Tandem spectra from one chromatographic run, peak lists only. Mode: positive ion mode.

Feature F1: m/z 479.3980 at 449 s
85.099 ... 0.470
89.060 ... 0.888
133.087 ... 0.530
166.091 ... 0.586
177.110 ... 0.563
221.140 ... 0.372
265.162 ... 0.354
345.243 ... 0.340
383.325 ... 0.395
470.668 ... 0.358
477.231 ... 0.591
477.293 ... 0.405
477.327 ... 0.479
479.395 ... 1.000

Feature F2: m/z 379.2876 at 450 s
101.060 ... 0.053
117.076 ... 0.048
125.019 ... 0.054
148.121 ... 0.048
177.166 ... 0.042
207.136 ... 0.066
229.082 ... 0.039
250.089 ... 0.052
323.159 ... 0.041
335.146 ... 0.054
339.228 ... 0.038
377.317 ... 0.056
377.709 ... 0.042
379.283 ... 1.000

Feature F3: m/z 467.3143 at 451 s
82.077 ... 0.020
89.058 ... 0.020
134.092 ... 0.024
207.096 ... 0.022
221.140 ... 0.024
235.846 ... 0.023
277.099 ... 0.026
314.277 ... 0.027
435.197 ... 0.022
456.820 ... 0.021
465.263 ... 0.025
465.312 ... 0.028
465.364 ... 0.020
467.309 ... 1.000

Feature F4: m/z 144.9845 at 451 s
84.961 ... 0.183
86.962 ... 0.155
103.933 ... 0.112
103.955 ... 0.500
103.989 ... 0.115
121.967 ... 1.000
122.971 ... 0.171
123.971 ... 0.158
128.034 ... 0.059
131.963 ... 0.590
133.958 ... 0.165
144.985 ... 0.957

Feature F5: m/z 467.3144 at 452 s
105.072 ... 0.043
137.123 ... 0.039
166.093 ... 0.054
188.112 ... 0.050
265.147 ... 0.057
265.178 ... 0.042
311.233 ... 0.039
337.172 ... 0.038
355.211 ... 0.039
419.185 ... 0.047
423.266 ... 0.040
464.319 ... 0.041
465.332 ... 0.077
467.308 ... 1.000

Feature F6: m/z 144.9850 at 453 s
103.956 ... 0.388
105.953 ... 0.080
113.094 ... 0.151
121.968 ... 1.000
123.968 ... 0.086
131.962 ... 0.590
133.885 ... 0.060
144.983 ... 0.724

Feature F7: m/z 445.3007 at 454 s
89.060 ... 0.041
91.055 ... 0.040
91.984 ... 0.039
109.100 ... 0.040
133.103 ... 0.053
162.909 ... 0.045
199.099 ... 0.040
210.118 ... 0.040
270.121 ... 0.045
299.272 ... 0.042
325.167 ... 0.046
378.329 ... 0.047
443.360 ... 0.062
445.296 ... 1.000

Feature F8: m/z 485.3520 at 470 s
133.083 ... 0.119
133.105 ... 0.114
166.094 ... 0.113
210.119 ... 0.149
213.113 ... 0.230
233.131 ... 0.125
298.171 ... 0.130
313.270 ... 0.258
373.211 ... 0.135
425.343 ... 0.288
426.345 ... 0.101
469.343 ... 0.175
483.336 ... 0.101
485.347 ... 1.000

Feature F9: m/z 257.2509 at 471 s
85.103 ... 0.127
93.067 ... 0.135
97.101 ... 0.125
103.081 ... 0.120
117.089 ... 0.129
118.097 ... 0.116
143.109 ... 0.129
173.152 ... 0.135
177.169 ... 0.127
191.941 ... 0.127
215.935 ... 0.116
217.148 ... 0.133
255.230 ... 0.131
257.250 ... 1.000

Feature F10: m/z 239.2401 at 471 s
80.948 ... 0.515
83.089 ... 0.505
85.099 ... 0.871
86.104 ... 0.436
95.088 ... 1.000
96.086 ... 0.515
97.106 ... 0.584
99.120 ... 0.475
109.102 ... 0.436
113.134 ... 0.495
123.117 ... 0.495
124.121 ... 0.485
127.148 ... 0.465
163.117 ... 0.446

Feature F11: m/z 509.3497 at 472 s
188.106 ... 0.050
197.081 ... 0.063
299.200 ... 0.045
313.277 ... 0.059
390.164 ... 0.045
441.322 ... 0.045
474.313 ... 0.284
474.815 ... 0.060
482.458 ... 0.048
485.299 ... 0.043
486.295 ... 0.045
507.327 ... 0.071
507.359 ... 0.076
509.344 ... 1.000

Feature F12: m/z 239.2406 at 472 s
81.074 ... 0.873
83.082 ... 1.000
85.100 ... 0.762
95.084 ... 0.952
109.100 ... 0.825
123.120 ... 0.857
125.139 ... 0.810
126.102 ... 0.619
137.130 ... 0.873
151.152 ... 0.714
181.162 ... 0.873
221.246 ... 0.937
222.233 ... 0.682
239.238 ... 0.619

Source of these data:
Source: Homo sapiens
Acquired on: maXis
Method: maXis Impact, ESI positive
Material: phone surface swab
Extract: ethanol-water (1:1)
Time: 4 months after first collection (Time2)
Project: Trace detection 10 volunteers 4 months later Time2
